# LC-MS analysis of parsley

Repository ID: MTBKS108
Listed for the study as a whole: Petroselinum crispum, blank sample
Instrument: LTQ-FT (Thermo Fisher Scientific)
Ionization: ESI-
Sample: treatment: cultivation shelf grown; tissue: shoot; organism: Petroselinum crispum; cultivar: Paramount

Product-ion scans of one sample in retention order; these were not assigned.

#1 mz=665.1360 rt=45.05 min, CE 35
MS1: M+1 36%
Big peaks, 50-100%: 621.224

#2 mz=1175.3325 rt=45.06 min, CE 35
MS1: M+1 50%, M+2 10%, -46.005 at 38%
Big peaks, 50-100%: 477.298 1001.869 1131.708

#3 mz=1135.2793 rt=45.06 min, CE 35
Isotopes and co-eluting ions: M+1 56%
Big peaks, 50-100%: 958.832 960.610 971.268 991.523
Mid-size peaks, 15-50%: 717.920 1117.377
Small peaks, 0-15%: 796.449 842.517 959.614 1059.782

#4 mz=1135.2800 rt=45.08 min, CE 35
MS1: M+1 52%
Big peaks, 50-100%: 958.534
Mid-size peaks, 15-50%: 483.806 581.189 906.681 913.598 957.777 959.517
Small peaks, 0-15%: 839.374

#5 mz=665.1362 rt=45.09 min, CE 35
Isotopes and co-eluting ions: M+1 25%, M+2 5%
Big peaks, 50-100%: 621.293
Mid-size peaks, 15-50%: 647.384
Small peaks, 0-15%: 489.389 603.145 605.431 628.545 646.337

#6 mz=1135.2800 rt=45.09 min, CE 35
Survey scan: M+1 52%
Big peaks, 50-100%: 618.558 1092.847 1117.353
Mid-size peaks, 15-50%: 591.197 622.175 852.291 948.494 959.710 1047.619 1082.804
Small peaks, 0-15%: 463.259 666.271

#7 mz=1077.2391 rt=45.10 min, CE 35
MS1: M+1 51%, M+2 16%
Big peaks, 50-100%: 1033.710

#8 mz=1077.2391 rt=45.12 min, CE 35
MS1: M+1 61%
Big peaks, 50-100%: 1058.475
Mid-size peaks, 15-50%: 692.829 837.482 915.504 939.588 990.377 1033.614 1045.636

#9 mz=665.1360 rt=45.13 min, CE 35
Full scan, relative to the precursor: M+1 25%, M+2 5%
Big peaks, 50-100%: 622.317
Small peaks, 0-15%: 621.321

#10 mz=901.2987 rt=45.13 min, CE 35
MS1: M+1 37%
Big peaks, 50-100%: 491.252 859.115 885.483
Mid-size peaks, 15-50%: 561.603 867.519 884.544
Small peaks, 0-15%: 252.173 544.730 724.582 762.445

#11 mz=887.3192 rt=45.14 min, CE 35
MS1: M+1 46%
Big peaks, 50-100%: 842.435
Mid-size peaks, 15-50%: 329.108 493.211 649.601 725.370 801.072 843.337 869.175 871.647
Small peaks, 0-15%: 297.215 368.046 379.090 475.356 503.594 513.141 524.021 661.006 665.368 710.265 797.223 813.417 835.321

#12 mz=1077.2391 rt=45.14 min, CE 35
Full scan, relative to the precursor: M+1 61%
Big peaks, 50-100%: 537.273
Mid-size peaks, 15-50%: 955.189 962.845 1059.640
Small peaks, 0-15%: 812.600

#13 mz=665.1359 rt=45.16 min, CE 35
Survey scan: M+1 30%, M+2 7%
Big peaks, 50-100%: 622.283
Small peaks, 0-15%: 621.212

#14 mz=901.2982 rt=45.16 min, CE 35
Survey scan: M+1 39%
Big peaks, 50-100%: 740.436 859.402
Mid-size peaks, 15-50%: 389.456
Small peaks, 0-15%: 490.926 491.730 884.801 885.562

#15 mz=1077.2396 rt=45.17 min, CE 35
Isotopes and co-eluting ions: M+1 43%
Big peaks, 50-100%: 782.416 1016.568 1018.122
Mid-size peaks, 15-50%: 480.854 531.506 703.968 922.464 991.556 1002.430 1028.148 1034.645
Small peaks, 0-15%: 588.245

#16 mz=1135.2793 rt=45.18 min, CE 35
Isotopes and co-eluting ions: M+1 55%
Big peaks, 50-100%: 665.329 666.627 961.430 1093.250 1119.404
Mid-size peaks, 15-50%: 349.158 614.510 622.364 664.324 763.348 861.697
Small peaks, 0-15%: 384.452 621.307 801.740 860.712 957.602 959.574 1073.570 1092.179 1118.603

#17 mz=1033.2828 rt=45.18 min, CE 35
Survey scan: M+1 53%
Big peaks, 50-100%: 1013.055
Mid-size peaks, 15-50%: 869.717 884.193
Small peaks, 0-15%: 856.511 857.691 913.714 1014.201

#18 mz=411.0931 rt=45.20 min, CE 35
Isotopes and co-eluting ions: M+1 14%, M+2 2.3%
Big peaks, 50-100%: 367.171

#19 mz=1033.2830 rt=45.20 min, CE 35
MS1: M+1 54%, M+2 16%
Big peaks, 50-100%: 603.161 889.216 1014.563 1015.355
Mid-size peaks, 15-50%: 485.411 625.054 857.758 870.659 871.668 991.597

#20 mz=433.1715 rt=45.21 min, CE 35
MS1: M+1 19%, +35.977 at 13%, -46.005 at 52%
Big peaks, 50-100%: 257.201 387.443
Mid-size peaks, 15-50%: 208.074 241.056 301.280 309.370 327.374 339.361
Small peaks, 0-15%: 270.058 346.960

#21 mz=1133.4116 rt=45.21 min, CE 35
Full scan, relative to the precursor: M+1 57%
Big peaks, 50-100%: 938.459 1113.276
Mid-size peaks, 15-50%: 567.715 1115.674

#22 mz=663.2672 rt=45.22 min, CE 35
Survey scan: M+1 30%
Big peaks, 50-100%: 619.373
Small peaks, 0-15%: 559.464

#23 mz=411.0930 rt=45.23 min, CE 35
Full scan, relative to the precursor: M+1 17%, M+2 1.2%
Big peaks, 50-100%: 367.275
Mid-size peaks, 15-50%: 152.918 248.839 251.200 323.015
Small peaks, 0-15%: 175.167 213.059 277.315 338.313

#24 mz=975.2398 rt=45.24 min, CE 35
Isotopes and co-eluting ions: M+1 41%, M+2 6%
Big peaks, 50-100%: 367.174 957.604
Mid-size peaks, 15-50%: 411.104 781.479 798.314 799.514 812.775 884.553 913.763 956.782
Small peaks, 0-15%: 323.184 470.409 493.734 563.415 667.395 701.377 795.589 810.577 927.501 930.419 939.605 945.587

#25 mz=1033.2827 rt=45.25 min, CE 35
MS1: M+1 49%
Big peaks, 50-100%: 677.211 721.315 871.641 948.517 990.332 1015.760
Mid-size peaks, 15-50%: 434.206 436.378 485.054 528.065 857.569 858.703 876.370 879.473 988.848 991.476
Small peaks, 0-15%: 584.023 786.307 841.118 845.121 1002.094

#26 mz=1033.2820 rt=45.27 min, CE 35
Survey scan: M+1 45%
Big peaks, 50-100%: 469.262 990.342
Mid-size peaks, 15-50%: 602.215 799.194 858.665 895.466 953.829 989.651
Small peaks, 0-15%: 397.365 418.226 459.302 470.432 485.430 535.602 601.133 674.512 723.320 727.872 765.277 812.621 893.381 946.365

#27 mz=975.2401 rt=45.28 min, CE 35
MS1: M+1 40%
Big peaks, 50-100%: 367.217 410.911 799.470 957.499
Mid-size peaks, 15-50%: 930.104 930.885 939.652 956.585
Small peaks, 0-15%: 563.160 667.456 705.721 781.706 798.375 800.369 812.348 813.034 813.783 822.563 843.564 853.562 912.503 943.424

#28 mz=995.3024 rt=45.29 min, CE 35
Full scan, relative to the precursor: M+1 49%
Big peaks, 50-100%: 563.277
Small peaks, 0-15%: 379.113 379.938 815.309 819.660 935.335 950.563

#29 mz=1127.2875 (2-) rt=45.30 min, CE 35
Big peaks, 50-100%: 563.238
Small peaks, 0-15%: 833.374 951.615 1079.630 1094.879

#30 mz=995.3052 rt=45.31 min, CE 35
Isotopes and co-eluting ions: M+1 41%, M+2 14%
Big peaks, 50-100%: 563.207
Small peaks, 0-15%: 387.356 432.329 516.310 522.196 525.207 551.524 611.703 612.420 617.250 625.161 678.233 753.601 819.517 849.663 951.063 957.441 975.533 977.042

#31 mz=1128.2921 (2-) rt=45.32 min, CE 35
Big peaks, 50-100%: 563.321

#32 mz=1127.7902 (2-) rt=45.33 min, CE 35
Big peaks, 50-100%: 563.237

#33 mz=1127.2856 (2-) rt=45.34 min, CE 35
Big peaks, 50-100%: 563.333

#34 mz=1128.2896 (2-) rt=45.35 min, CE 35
Big peaks, 50-100%: 563.231

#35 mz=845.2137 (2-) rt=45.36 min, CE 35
Big peaks, 50-100%: 826.541 827.547
Mid-size peaks, 15-50%: 507.387 665.539 669.468
Small peaks, 0-15%: 345.404 547.357 603.336 664.844 668.421 683.451 709.661 765.547 783.664 785.386 804.634 809.462 822.909

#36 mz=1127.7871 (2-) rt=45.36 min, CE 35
Big peaks, 50-100%: 563.225

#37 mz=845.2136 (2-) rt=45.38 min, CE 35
Big peaks, 50-100%: 669.430 826.437 827.446
Mid-size peaks, 15-50%: 507.485 563.312
Small peaks, 0-15%: 506.329 564.347 664.539 665.515 683.351 709.683 723.376 765.574 783.136 800.518 809.473 1127.006

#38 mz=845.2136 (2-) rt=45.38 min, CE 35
Big peaks, 50-100%: 563.235 1126.946
Small peaks, 0-15%: 1126.333

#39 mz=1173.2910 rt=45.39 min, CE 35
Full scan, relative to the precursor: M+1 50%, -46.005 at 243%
Big peaks, 50-100%: 1126.026 1155.138
Mid-size peaks, 15-50%: 565.378 895.265 1153.779
Small peaks, 0-15%: 699.279 1128.137

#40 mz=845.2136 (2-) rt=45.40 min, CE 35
Big peaks, 50-100%: 563.259 1126.958
Mid-size peaks, 15-50%: 564.276 1127.891
Small peaks, 0-15%: 827.551 1126.348

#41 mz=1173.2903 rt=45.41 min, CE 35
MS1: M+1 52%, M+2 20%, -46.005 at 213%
Big peaks, 50-100%: 487.263 1064.484 1141.457 1154.206
Mid-size peaks, 15-50%: 537.215 563.611 1113.403

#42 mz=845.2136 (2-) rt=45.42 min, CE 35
Big peaks, 50-100%: 563.226 1127.010
Small peaks, 0-15%: 1126.344

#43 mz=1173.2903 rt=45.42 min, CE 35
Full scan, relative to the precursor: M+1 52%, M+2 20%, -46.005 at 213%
Big peaks, 50-100%: 589.357 610.041 657.433 842.115 860.049 942.350 944.008 996.435 1128.861 1154.040 1155.300

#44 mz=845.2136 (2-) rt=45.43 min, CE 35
Big peaks, 50-100%: 563.245 1126.891
Mid-size peaks, 15-50%: 1127.895
Small peaks, 0-15%: 564.299 827.470

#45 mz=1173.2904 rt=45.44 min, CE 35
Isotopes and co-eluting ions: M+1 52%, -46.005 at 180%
Big peaks, 50-100%: 1086.646 1154.507 1155.635
Mid-size peaks, 15-50%: 902.337 904.118 942.170 956.651 982.690
Small peaks, 0-15%: 863.453

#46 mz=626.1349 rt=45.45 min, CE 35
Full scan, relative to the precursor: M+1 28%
Big peaks, 50-100%: 563.260

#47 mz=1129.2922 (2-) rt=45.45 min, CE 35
Big peaks, 50-100%: 563.257 564.260
Small peaks, 0-15%: 495.328 565.308

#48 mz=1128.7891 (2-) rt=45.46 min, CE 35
Big peaks, 50-100%: 563.223 564.303

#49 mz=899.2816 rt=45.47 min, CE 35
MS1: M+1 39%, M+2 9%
Big peaks, 50-100%: 496.378 620.267 621.265 819.091
Mid-size peaks, 15-50%: 435.372 483.652 519.634 795.637 801.672
Small peaks, 0-15%: 531.302 584.839 881.466

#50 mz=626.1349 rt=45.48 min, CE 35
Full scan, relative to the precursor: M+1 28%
Big peaks, 50-100%: 563.255

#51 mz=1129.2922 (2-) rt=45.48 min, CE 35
Big peaks, 50-100%: 563.364 564.307
Small peaks, 0-15%: 431.404 457.159 805.697 1105.725

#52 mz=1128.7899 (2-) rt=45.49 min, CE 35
Big peaks, 50-100%: 563.265 564.257

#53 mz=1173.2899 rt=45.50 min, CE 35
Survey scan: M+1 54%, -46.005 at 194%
Big peaks, 50-100%: 842.816
Mid-size peaks, 15-50%: 902.309

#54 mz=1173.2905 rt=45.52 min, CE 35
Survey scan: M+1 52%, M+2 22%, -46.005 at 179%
Big peaks, 50-100%: 550.447 608.982
Mid-size peaks, 15-50%: 357.043 629.339 1130.294
Small peaks, 0-15%: 1030.281

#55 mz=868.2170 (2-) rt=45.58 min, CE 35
Big peaks, 50-100%: 599.520 647.268 691.474 735.460 824.574 849.802
Mid-size peaks, 15-50%: 399.391 543.026 559.334 569.312 690.416 704.482 785.480
Small peaks, 0-15%: 817.265

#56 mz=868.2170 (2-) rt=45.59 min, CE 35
Big peaks, 50-100%: 398.597 574.734
Mid-size peaks, 15-50%: 530.766 564.139 604.459 646.589 737.166 836.152
Small peaks, 0-15%: 738.587 850.444

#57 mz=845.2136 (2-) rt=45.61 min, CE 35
Big peaks, 50-100%: 563.208 564.235 1127.933
Mid-size peaks, 15-50%: 1126.882 1128.916
Small peaks, 0-15%: 565.293

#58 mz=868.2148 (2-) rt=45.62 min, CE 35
Big peaks, 50-100%: 573.416 607.372 667.874 735.255 741.486 745.210 823.271
Mid-size peaks, 15-50%: 549.731 563.374 674.577 691.384 749.343 781.653 789.451 831.318 848.791 1171.159 1172.463
Small peaks, 0-15%: 398.239

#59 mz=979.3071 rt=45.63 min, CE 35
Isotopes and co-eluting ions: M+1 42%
Big peaks, 50-100%: 563.379 802.206 961.727
Mid-size peaks, 15-50%: 447.227 799.541 802.931 803.626 845.401 864.655 957.034 960.835
Small peaks, 0-15%: 535.542 893.522 901.601 916.417 935.026 959.507 960.139

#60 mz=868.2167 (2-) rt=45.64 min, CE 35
Big peaks, 50-100%: 748.405
Mid-size peaks, 15-50%: 415.091 466.381 642.104 644.137 692.986 850.441 1171.369
Small peaks, 0-15%: 303.242 311.206 735.449 764.622 824.404 832.876 851.514

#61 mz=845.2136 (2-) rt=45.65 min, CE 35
Big peaks, 50-100%: 563.245 564.285 1127.939 1129.006
Mid-size peaks, 15-50%: 565.257 1126.923
Small peaks, 0-15%: 828.440

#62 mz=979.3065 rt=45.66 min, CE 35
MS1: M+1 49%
Big peaks, 50-100%: 563.389 802.594
Mid-size peaks, 15-50%: 447.030 801.250 959.961 960.864
Small peaks, 0-15%: 597.548 683.356 757.856 765.529 783.437 798.658 803.414 805.350 829.716 859.597 885.357 916.603 917.242 942.991 948.555 961.763

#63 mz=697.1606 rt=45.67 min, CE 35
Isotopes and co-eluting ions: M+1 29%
Big peaks, 50-100%: 521.483 679.450
Mid-size peaks, 15-50%: 359.438 563.338 678.336
Small peaks, 0-15%: 329.326 357.343 358.834 503.514 520.516 539.506 561.529 591.478 609.338 617.481 637.497 651.632 652.448 653.228 661.475 667.566
